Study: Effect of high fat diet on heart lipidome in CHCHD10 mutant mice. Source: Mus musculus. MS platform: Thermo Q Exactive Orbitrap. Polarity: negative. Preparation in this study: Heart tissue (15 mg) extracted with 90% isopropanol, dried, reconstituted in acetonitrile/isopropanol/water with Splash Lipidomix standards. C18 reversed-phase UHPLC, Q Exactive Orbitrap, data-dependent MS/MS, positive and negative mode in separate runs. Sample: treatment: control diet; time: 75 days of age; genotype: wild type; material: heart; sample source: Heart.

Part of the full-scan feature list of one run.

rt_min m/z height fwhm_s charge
16.98 1568.088 3.7e5 9 1
16.98 771.516 1.8e5 8 -
16.98 1511.032 1.7e5 9 -
17.00 747.574 4.7e5 13 1
17.02 890.592 2.6e5 13 -
17.02 699.497 2.0e5 10 -
17.02 746.987 6.4e4 9 -
17.04 753.542 1.2e5 16 -
17.06 768.553 5.0e5 10 1
17.06 929.536 3.2e5 15 1
17.06 891.594 2.4e5 10 1
17.06 1566.964 1.1e5 10 -
17.08 1595.110 2.5e5 9 1
17.08 847.441 1.7e5 13 -
17.08 928.569 1.6e5 9 -
17.08 207.147 1.2e5 9 -
17.08 888.445 1.2e5 5 -
17.08 877.478 7.7e4 12 -
17.09 1559.047 2.2e5 11 -
17.09 1512.035 1.8e5 11 -
17.09 775.512 9.6e4 7 -
17.11 873.550 1.8e5 9 -
17.11 913.546 1.8e5 9 -
17.13 912.535 8.7e4 13 -
17.13 740.548 8.4e4 7 -
17.13 939.541 7.9e4 10 -
17.13 845.497 5.6e4 8 -
17.15 964.550 1.5e5 8 1
17.15 822.566 1.2e5 10 -
17.15 883.493 8.8e4 8 -
17.15 851.521 6.9e4 12 -
17.17 894.546 1.9e5 13 1
17.17 873.500 1.5e5 7 -
17.17 1166.991 7.2e4 6 -
17.19 766.572 1.2e5 6 -
17.19 847.484 1.2e5 8 -
17.19 312.172 7.4e4 6 -
17.19 1540.097 7.4e4 5 -
17.19 918.547 7.1e4 9 -
17.19 602.891 6.2e4 9 -
17.19 759.518 5.5e4 13 -
17.21 688.493 4.4e5 10 1
17.21 231.931 3.0e5 24 -
17.21 953.536 2.8e5 13 -
17.21 817.573 1.3e5 6 -
17.21 690.004 1.2e5 16 2
17.21 689.557 1.1e5 5 -
17.21 924.499 1.1e5 9 -
17.21 233.154 1.0e5 15 -
17.21 938.539 9.5e4 22 -
17.21 236.105 8.2e4 6 -
17.21 265.148 7.8e4 7 -
17.21 955.544 7.4e4 8 -
17.21 865.521 7.4e4 7 -
17.21 1015.508 7.0e4 6 -
17.21 235.926 6.7e4 25 -
17.21 752.525 5.8e4 7 -
17.23 840.575 4.6e5 10 1
17.23 1522.083 2.6e5 14 -
17.23 723.516 1.6e5 8 -
17.23 972.555 1.1e5 7 -
17.23 1502.019 1.1e5 6 1
17.23 808.552 1.0e5 9 1
17.23 1487.030 8.8e4 7 1
17.23 859.526 8.6e4 12 -
17.23 1524.087 8.5e4 6 -
17.23 882.526 7.2e4 15 -
17.23 633.885 6.4e4 9 -
17.25 1528.037 2.4e5 12 1
17.25 899.565 2.3e5 12 1
17.25 874.482 2.1e5 7 1
17.25 801.503 1.9e5 8 -
17.25 650.949 8.2e4 9 -
17.27 1530.091 3.9e5 5 -
17.27 1478.022 2.7e5 9 1
17.27 823.486 2.1e5 10 1
17.27 708.498 1.7e5 10 -
17.27 988.551 1.4e5 15 -
17.27 868.465 1.3e5 9 1
17.27 822.474 1.2e5 14 -
17.27 918.587 7.9e4 8 -
17.27 632.939 7.6e4 7 -
17.31 1556.104 3.5e5 9 1
17.31 1513.048 1.3e5 14 -
17.31 823.549 1.3e5 9 -
17.31 696.497 1.2e5 9 -
17.31 1581.105 1.1e5 12 -
17.31 930.583 1.0e5 10 -
17.31 925.592 7.9e4 7 -
17.33 904.608 3.2e5 15 1
17.33 744.563 3.0e5 9 -
17.33 1523.088 2.5e5 15 -
17.33 936.536 1.7e5 7 1
17.33 1582.112 1.7e5 12 1
17.33 982.534 1.6e5 12 1
17.33 1596.102 1.2e5 7 1
17.33 213.147 1.2e5 9 -
17.33 966.552 9.2e4 8 -
17.33 213.398 5.0e4 12 -
17.34 1504.037 4.3e5 9 1
17.34 1552.039 1.2e5 22 1
17.34 201.690 8.7e4 8 -
17.36 1548.096 5.2e5 13 1
17.36 561.523 3.6e5 12 1
17.36 827.520 2.8e5 12 -
17.36 848.485 2.0e5 13 -
17.36 578.513 1.8e5 14 -
17.36 1540.068 9.9e4 10 -
17.36 765.082 9.3e4 8 -
17.36 885.595 5.6e4 6 -
17.38 900.498 2.0e5 14 1
17.38 1466.971 1.7e5 31 -
17.38 745.566 1.3e5 12 -
17.38 951.459 8.5e4 8 -
17.38 793.608 8.0e4 8 -
17.40 865.591 4.0e5 13 -
17.40 1517.128 3.2e5 10 1
17.40 849.499 2.4e5 14 1
17.40 862.503 1.4e5 9 -
17.40 895.582 1.4e5 23 -
17.40 1598.108 1.3e5 14 1
17.40 734.512 9.5e4 12 1
17.42 807.520 4.0e5 15 -
17.42 894.481 2.3e5 13 1
17.42 898.570 1.2e5 10 -
17.42 1594.134 1.0e5 5 1
17.42 798.544 9.7e4 6 -
17.44 845.567 2.8e5 15 -
17.44 737.583 1.8e5 10 -
17.44 768.559 1.0e5 6 -
17.44 859.528 9.5e4 9 -
17.44 902.551 8.7e4 7 -
17.46 922.575 3.7e5 21 1
17.46 554.479 2.6e5 10 1
17.46 814.596 2.3e5 10 1
17.46 946.579 2.1e5 14 1
17.46 787.574 1.9e5 10 -
17.46 871.578 1.6e5 20 -
17.46 571.469 1.4e5 9 -
17.46 864.571 1.4e5 12 -
17.46 1563.169 1.1e5 6 1
17.46 847.569 8.1e4 9 -
17.46 701.559 7.7e4 6 -
17.46 221.894 7.1e4 8 -
17.48 750.542 1.7e5 7 1
17.48 1576.126 1.5e5 7 1
17.48 794.567 1.5e5 7 -
17.48 940.524 8.8e4 6 -
17.48 868.562 8.4e4 16 -
17.48 1292.750 8.1e4 6 -
17.48 242.176 6.8e4 3 -
17.50 848.581 4.3e5 10 -
17.50 776.550 3.6e5 7 -
17.50 800.534 3.3e5 9 1
17.50 760.550 1.2e5 5 -
17.50 945.510 1.1e5 3 -
17.50 249.978 1.1e5 13 -
17.50 946.537 9.8e4 6 -
17.50 972.545 9.0e4 6 -
17.50 1233.784 8.9e4 8 -
17.50 953.539 7.7e4 5 -
17.50 309.170 6.2e4 9 -
17.52 857.514 1.9e5 8 -
17.52 908.564 1.9e5 8 -
17.52 895.543 9.7e4 6 -
17.52 773.607 8.6e4 5 -
17.52 294.179 7.7e4 12 -
17.52 954.009 5.8e4 9 -
17.54 842.522 1.1e5 5 -
17.54 857.565 1.0e5 5 -
17.54 1583.117 6.1e4 5 -
17.54 347.039 4.7e4 7 -
17.56 1275.752 2.1e5 9 1
17.56 946.012 1.2e5 8 -
17.56 906.575 1.1e5 5 -
17.56 326.187 9.0e4 16 -
17.56 1506.081 6.7e4 6 -
17.56 875.567 5.8e4 10 -
17.57 866.593 5.0e5 16 1
17.57 782.496 3.7e5 8 1
17.57 804.471 1.7e5 13 -
17.57 1500.118 7.5e4 5 -
17.57 265.147 7.0e4 3 -
17.59 1554.087 1.9e5 14 1
17.59 1487.030 9.8e4 5 -
17.61 830.477 4.8e5 13 -
17.61 1513.051 4.2e5 9 -
17.61 882.488 3.3e5 16 1
17.61 787.596 2.5e5 10 -
17.61 844.488 2.5e5 13 -
17.61 1536.044 2.3e5 13 1
17.61 1542.095 1.8e5 6 1
17.61 1511.031 1.5e5 10 -
17.61 1505.077 1.5e5 8 -
17.63 1538.078 3.2e5 9 1
17.63 933.447 3.2e5 14 -
17.63 339.199 3.0e5 26 -
17.63 934.603 2.0e5 8 -
17.63 570.466 1.6e5 10 -
17.63 938.542 1.5e5 11 -
17.63 340.202 1.3e5 6 -
17.63 891.437 1.2e5 11 -
17.65 876.473 4.6e5 15 1
17.65 745.966 3.6e5 9 1
17.65 747.040 3.3e5 11 1
17.65 934.449 3.3e5 11 -
17.65 846.437 2.7e5 13 1
17.65 860.500 2.1e5 8 -
17.65 894.443 2.0e5 11 -
17.65 924.395 1.6e5 10 -
17.65 635.883 1.6e5 11 -
17.65 632.885 6.7e4 15 -
17.67 1584.066 4.4e5 9 1
17.67 747.606 2.7e5 11 -
17.67 327.232 1.8e5 6 -
17.67 788.600 1.6e5 9 -
17.67 602.891 1.5e5 16 -
17.67 232.370 1.2e5 9 -
17.67 232.364 7.7e4 13 -
17.69 481.332 6.8e4 16 -
17.71 1542.027 4.8e5 8 1
17.71 933.600 3.6e5 11 -
17.73 1233.782 5.4e5 10 1
17.73 311.169 4.8e5 47 1
17.73 802.535 3.2e5 7 -
17.73 858.524 2.5e5 13 1
17.73 634.881 2.1e5 17 -
17.73 1587.076 1.9e5 7 -
17.73 872.453 1.8e5 7 -
17.73 752.524 1.6e5 14 -
17.73 379.268 8.5e4 24 -
17.75 325.184 4.5e5 47 1
17.75 808.512 2.6e5 7 -
17.75 959.461 2.4e5 7 -
17.75 959.615 2.3e5 8 -
17.75 297.153 1.7e5 21 -
17.75 473.282 1.7e5 9 -
17.75 695.995 1.3e5 7 -
17.75 211.825 5.1e4 7 -
17.77 1514.055 4.4e5 9 1
17.77 1539.065 2.5e5 5 -
17.77 1568.046 2.0e5 6 -
17.77 762.566 1.7e5 7 -
17.77 294.179 1.2e5 6 -
17.79 902.486 2.8e5 9 1
17.79 856.492 2.6e5 8 -
17.79 908.504 2.1e5 8 -
17.79 1516.090 1.2e5 5 -
17.80 857.506 4.0e5 6 -
17.80 1540.112 2.3e5 6 1
17.80 876.573 1.5e5 8 -
17.80 236.105 1.4e5 9 -
17.82 842.591 4.0e5 13 1
17.82 964.557 1.2e5 6 -
17.82 221.154 1.1e5 22 -
17.84 875.565 1.6e5 6 -
17.86 823.551 3.0e5 9 1
17.88 962.555 4.0e5 18 1
17.88 1008.550 3.9e5 16 -
17.88 825.566 3.5e5 26 -
17.88 864.612 2.8e5 9 1
17.88 794.569 1.4e5 7 -
17.90 779.565 2.2e5 8 -
17.90 844.564 1.8e5 7 -
17.92 219.901 5.4e5 11 -
17.92 879.480 5.2e5 11 -
17.92 930.560 3.4e5 16 1
17.92 992.573 2.2e5 14 -
17.92 1019.670 2.1e5 10 -
17.92 219.776 1.9e5 10 -
17.92 1083.572 1.4e5 14 -
17.92 220.152 9.5e4 10 -
17.92 219.400 5.7e4 6 -
17.94 647.465 6.5e4 11 -
17.98 921.599 2.1e5 14 -
17.98 1026.523 2.1e5 9 -
17.98 1574.116 1.8e5 14 -
18.00 1009.553 2.0e5 17 -
18.00 580.494 1.4e5 8 -
18.01 832.512 3.7e5 13 -
18.01 824.582 1.5e5 8 -
18.01 640.625 1.1e5 10 -
18.05 776.553 5.1e5 10 -
18.05 777.538 4.0e5 9 -
18.05 673.481 3.2e5 11 1
18.05 1014.566 2.4e5 11 -
18.05 851.564 1.3e5 8 -
18.05 1539.061 1.2e5 8 -
18.05 699.497 1.1e5 3 -
18.05 898.589 1.0e5 13 -
18.07 833.515 2.0e5 15 -
18.07 1501.095 1.8e5 7 1
18.07 379.268 9.3e4 10 -
18.09 814.501 1.9e5 10 1
18.09 634.881 8.9e4 9 -
18.09 841.521 8.9e4 8 -
18.09 824.544 7.7e4 7 -
18.11 1514.054 3.4e5 6 1
18.11 1433.070 2.5e5 8 1
18.11 231.931 2.0e5 9 -
18.11 909.597 1.6e5 6 -
18.11 904.569 1.4e5 7 -
18.11 1443.111 1.3e5 5 -
18.11 309.170 4.6e4 8 -
18.13 1446.033 4.1e5 8 1
18.13 785.508 2.2e5 7 -
18.13 807.490 2.2e5 6 -
18.13 723.583 1.5e5 5 -
18.13 1266.983 1.3e5 7 -
18.13 297.152 1.1e5 8 -
18.13 1470.032 1.1e5 5 -
18.13 1541.073 9.7e4 7 -
18.13 728.524 9.2e4 6 -
18.13 858.488 9.1e4 7 -
18.13 207.138 6.7e4 7 -
18.15 862.597 4.0e5 21 -
18.15 850.598 1.4e5 8 -
18.15 1480.075 1.2e5 6 -
18.15 806.479 1.1e5 6 -
18.15 914.538 1.1e5 6 -
18.15 907.626 9.5e4 7 -
18.15 1566.964 8.6e4 7 -
18.17 866.592 5.0e5 9 1
18.17 1524.098 3.1e5 9 1
18.17 672.497 2.0e5 9 -
18.17 1280.827 1.1e5 5 -
18.17 473.282 5.5e4 8 -
18.19 1472.048 3.6e5 9 1
18.19 1572.121 2.0e5 8 1
18.21 934.648 2.1e5 10 -
18.21 811.529 1.7e5 14 -
18.21 1498.067 1.7e5 9 1
18.21 908.517 1.6e5 6 -
18.23 1550.112 3.3e5 8 1
18.23 833.569 2.5e5 15 -
18.23 842.591 2.3e5 10 -
18.23 1506.088 2.2e5 10 1
18.23 888.536 2.1e5 9 -
18.23 928.593 1.6e5 6 -
18.23 1598.131 1.5e5 6 -
18.23 1479.127 1.3e5 5 -
18.23 862.523 1.3e5 8 -
18.24 862.560 3.4e5 10 -
18.24 1237.778 2.5e5 9 1
18.24 765.568 2.1e5 10 -
18.24 249.978 1.5e5 7 -
18.26 1335.115 3.7e5 7 1
18.26 219.014 2.3e5 11 -
18.26 940.552 9.1e4 9 -
18.26 201.272 7.4e4 7 -
18.28 803.975 2.9e5 8 -
18.28 1532.106 2.8e5 7 1
18.28 934.534 2.6e5 10 1
18.28 201.397 2.4e5 9 -
18.28 1366.975 2.0e5 29 -
18.28 564.503 1.8e5 9 -
18.28 716.617 1.2e5 6 -
18.30 715.573 5.3e5 11 1
18.30 1558.121 5.2e5 8 1
18.30 843.586 4.5e5 10 -
18.30 1305.081 2.7e5 5 -
18.30 865.616 2.4e5 6 -
18.30 792.587 2.1e5 10 -
18.32 906.562 2.5e5 8 -
18.32 207.257 2.1e5 8 -
18.32 824.581 1.8e5 6 -
18.32 528.526 8.3e4 10 -
18.34 701.513 3.0e5 10 1
18.34 1584.133 2.2e5 7 -
18.34 573.526 1.5e5 8 -
18.34 766.571 1.4e5 8 -
18.34 619.565 9.1e4 7 -
18.36 938.552 3.5e5 8 -
18.36 1560.128 3.2e5 7 -
18.36 1385.131 3.1e5 8 -
18.36 984.549 2.7e5 7 -
18.36 1281.734 2.3e5 8 -
18.36 214.152 7.4e4 6 -
18.38 913.583 4.4e5 11 1
18.38 820.563 3.9e5 9 -
18.38 855.250 3.8e5 6 1
18.38 213.901 3.6e5 8 -
18.38 568.494 3.4e5 9 -
18.38 771.574 2.3e5 7 -
18.38 853.956 1.8e5 6 -
18.38 213.776 1.8e5 6 -
18.40 892.608 4.4e5 7 -
18.40 906.622 1.9e5 6 -
18.42 948.593 3.1e5 6 -
18.42 594.536 2.5e5 5 -
18.42 205.410 1.9e5 6 -
18.44 1522.141 3.5e5 6 -
18.44 591.523 2.6e5 7 -
18.45 768.546 3.9e5 7 -
18.45 875.512 3.4e5 5 -
18.45 728.524 2.8e5 9 -
18.47 885.552 5.2e5 7 -
18.47 1558.086 3.8e5 9 -
18.47 1525.103 3.1e5 14 -
18.47 978.476 2.9e5 9 -
